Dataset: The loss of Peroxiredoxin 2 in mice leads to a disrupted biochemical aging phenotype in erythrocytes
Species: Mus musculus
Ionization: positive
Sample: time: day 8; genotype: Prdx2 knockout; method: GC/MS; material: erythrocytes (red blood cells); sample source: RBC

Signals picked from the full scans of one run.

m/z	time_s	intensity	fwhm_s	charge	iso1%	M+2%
313.1	861	6.8e4	2	-	-	-
251.1	862	8.6e4	3	-	-	-
89.0	862	6.9e4	2	-	-	-
328.1	862	6.3e4	2	-	-	-
221.1	862	2.4e5	3	-	-	-
219.1	862	6.0e4	5	-	-	-
176.7	862	5.9e4	2	-	-	-
72.4	862	2.4e5	2	-	-	-
71.3	862	9.0e4	1	-	-	-
132.3	862	7.0e4	2	-	-	-
326.0	863	1.1e5	2	-	-	-
266.2	863	9.3e4	7	-	-	-
87.0	863	6.7e4	1	-	-	-
249.1	863	9.2e4	2	-	-	-
250.1	863	6.9e4	1	-	-	-
223.2	863	6.8e4	1	-	-	-
339.8	863	9.4e4	1	-	-	-
253.0	863	7.8e4	1	-	-	-
400.8	864	7.7e4	2	-	-	-
197.3	864	6.7e4	3	-	-	-
190.1	864	6.4e4	6	-	-	-
415.4	864	8.2e4	2	1	32	-
249.1	864	1.2e5	1	-	-	-
279.3	864	8.0e4	3	-	-	-
83.2	864	6.6e4	1	-	-	-
145.0	864	8.8e4	2	-	-	-
324.2	864	6.7e4	4	-	-	-
204.0	865	6.5e4	7	-	-	-
205.2	865	1.8e5	8	-	-	-
280.2	865	1.2e5	2	-	-	-
89.1	865	5.9e4	1	-	-	-
71.9	865	1.3e5	2	-	-	-
75.4	865	1.2e5	3	-	-	-
356.2	865	8.1e4	4	-	-	-
343.3	865	7.2e4	2	-	-	-
179.1	865	6.1e4	4	-	-	-
102.7	865	6.0e4	1	-	-	-
328.3	866	7.5e4	2	-	-	-
325.8	866	7.3e4	2	-	-	-
77.0	866	7.1e4	4	-	-	-
94.5	866	6.8e4	1	-	-	-
314.7	866	6.2e4	2	-	-	-
146.2	866	1.2e5	5	-	-	-
415.1	867	1.3e5	2	-	-	-
165.1	867	7.2e4	1	-	-	-
180.3	867	6.0e4	2	-	-	-
428.8	867	1.4e5	3	-	-	-
399.1	867	7.4e4	3	-	-	-
131.0	867	6.8e4	2	-	-	-
115.2	867	6.7e4	5	-	-	-
205.9	868	2.1e5	3	-	-	-
264.7	868	9.9e4	1	-	-	-
431.1	868	6.8e4	2	-	-	-
220.3	868	5.9e4	2	-	-	-
385.2	868	6.6e4	2	-	-	-
355.7	868	9.5e4	2	-	-	-
295.0	868	8.2e4	1	-	-	-
161.0	868	6.8e4	2	-	-	-
325.0	868	1.9e5	12	-	-	-
313.3	868	7.4e4	2	-	-	-
58.7	868	7.1e4	2	-	-	-
401.1	869	6.9e4	5	-	-	-
280.2	869	1.3e5	4	-	-	-
204.4	869	1.1e5	4	-	-	-
197.2	869	1.0e5	5	-	-	-
339.6	869	6.6e4	3	-	-	-
415.1	869	1.1e5	2	1	34	-
340.2	870	7.1e4	3	-	-	-
203.3	870	5.9e4	4	-	-	-
354.8	870	1.0e5	3	-	-	-
430.1	870	9.0e4	5	-	-	-
176.2	870	7.6e4	2	-	-	-
131.8	870	6.0e4	2	-	-	-
431.1	870	6.6e4	3	-	-	-
129.1	870	6.0e4	3	-	-	-
192.9	871	2.2e5	1	-	-	-
57.1	871	8.1e4	2	-	-	-
325.8	871	8.6e4	2	-	-	-
324.5	871	6.4e4	2	-	-	-
205.3	871	1.6e5	2	-	-	-
97.3	871	6.7e4	3	-	-	-
430.3	871	9.7e4	3	-	-	-
279.3	871	7.1e4	2	-	-	-
89.1	871	6.7e4	4	-	-	-
71.0	871	6.5e4	2	-	-	-
342.1	872	2.4e5	7	-	-	-
68.9	872	7.0e4	2	-	-	-
190.3	872	8.2e4	3	-	-	-
266.3	872	9.8e4	2	-	-	-
251.1	872	7.5e4	5	-	-	-
132.5	872	9.5e4	2	-	-	-
179.2	872	6.6e4	2	-	-	-
71.4	873	7.6e4	6	-	-	-
299.2	873	7.4e4	2	-	-	-
103.0	873	6.8e4	2	-	-	-
357.1	873	6.7e4	5	-	-	-
239.1	873	7.1e4	4	-	-	-
278.9	874	6.8e4	3	-	-	-
253.1	874	1.0e5	2	-	-	-
279.8	874	7.6e4	1	-	-	-
338.7	874	6.2e4	1	-	-	-
77.1	874	5.9e4	5	-	-	-
176.7	875	7.0e4	2	-	-	-
284.2	875	6.9e4	2	-	-	-
399.1	875	7.5e4	6	-	-	-
163.0	875	8.1e4	4	-	-	-
128.9	876	6.1e4	2	-	-	-
315.1	876	6.1e4	2	-	-	-
72.2	876	1.9e5	1	-	-	-
339.7	876	7.9e4	3	-	-	-
116.7	876	6.0e4	1	-	-	-
204.0	876	1.3e5	1	-	-	-
269.1	876	7.6e4	5	-	-	-
279.3	876	6.6e4	1	-	-	-
204.7	876	1.4e5	1	-	-	-
415.1	877	1.5e5	2	1	39	-
164.1	877	6.4e4	1	-	-	-
83.2	877	6.3e4	2	-	-	-
220.5	877	8.2e4	2	-	-	-
165.1	877	7.6e4	3	-	-	-
188.6	877	6.9e4	2	-	-	-
146.2	877	1.1e5	3	-	-	-
399.0	877	7.5e4	1	-	-	-
81.2	878	7.7e4	1	-	-	-
204.2	878	7.8e4	2	-	-	-
375.2	878	5.9e4	2	-	-	-
280.1	878	1.2e5	3	-	-	-
430.1	878	8.6e4	5	-	-	-
251.1	879	7.2e4	4	-	-	-
96.9	879	8.4e4	4	-	-	-
356.1	879	8.1e4	5	-	-	-
429.0	879	1.7e5	2	-	-	-
119.2	879	1.3e5	2	-	-	-
134.0	879	1.1e5	1	-	-	-
95.3	879	1.0e5	2	-	-	-
340.0	879	8.6e4	3	-	-	-
205.1	880	2.2e5	4	-	-	-
197.1	880	9.5e4	2	-	-	-
145.8	880	8.1e4	3	-	-	-
266.2	880	7.3e4	4	-	-	-
279.3	880	6.1e4	2	-	-	-
211.1	880	6.0e4	1	-	-	-
149.2	880	1.1e5	6	-	-	-
130.8	880	9.4e4	2	-	-	-
118.2	880	6.8e4	1	-	-	-
69.2	881	7.8e4	1	-	-	-
299.0	881	9.8e4	2	-	-	-
267.9	881	8.8e4	1	-	-	-
202.1	882	6.3e4	2	-	-	-
279.6	882	9.9e4	2	-	-	-
185.9	882	6.3e4	2	-	-	-
372.4	883	2.5e5	1	-	-	-
178.2	883	2.5e5	2	-	-	-
235.2	883	1.7e5	2	-	-	-
60.1	883	1.6e5	2	-	-	-
140.2	883	1.4e5	2	-	-	-
463.5	883	1.4e5	1	-	-	-
280.1	883	1.3e5	4	-	-	-
222.3	883	1.2e5	3	-	-	-
223.2	883	9.6e4	2	-	-	-
401.2	883	8.7e4	3	-	-	-
88.1	883	6.7e4	3	-	-	-
318.9	883	6.3e4	2	-	-	-
343.2	883	2.2e5	3	-	-	-
180.2	883	1.6e5	2	-	-	-
357.2	883	1.5e5	2	-	-	-
371.3	883	1.2e5	1	-	-	-
299.0	883	1.1e5	2	-	-	-
344.1	883	9.8e4	2	-	-	-
309.3	883	8.2e4	2	-	-	-
289.3	883	8.0e4	2	-	-	-
310.6	883	7.2e4	3	-	-	-
62.0	883	6.3e4	2	-	-	-
236.5	883	5.9e4	3	-	-	-
154.2	884	2.3e5	2	-	-	-
352.6	884	2.2e5	2	-	-	-
456.6	884	2.2e5	2	-	-	-
232.2	884	1.9e5	2	-	-	-
239.3	884	1.2e5	2	-	-	-
100.2	884	1.1e5	2	-	-	-
324.6	884	1.1e5	4	-	-	-
312.4	884	1.0e5	2	-	-	-
290.5	884	7.8e4	1	-	-	-
321.3	884	7.6e4	1	-	-	-
455.9	884	7.3e4	2	-	-	-
363.2	884	6.4e4	1	-	-	-
176.2	884	2.5e5	2	-	-	-
311.3	884	2.4e5	1	-	-	-
302.4	884	2.4e5	2	1	33	21
212.2	884	2.4e5	1	-	-	-
313.5	884	2.3e5	2	-	-	-
254.2	884	2.3e5	1	-	-	-
211.2	884	2.2e5	1	-	-	-
114.2	884	2.1e5	2	-	-	-
184.3	884	2.1e5	1	-	-	-
231.2	884	2.1e5	1	-	-	-
194.2	884	2.0e5	2	-	-	-
198.2	884	2.0e5	2	-	-	-
269.2	884	1.9e5	2	-	-	-
65.1	884	1.9e5	1	-	-	-
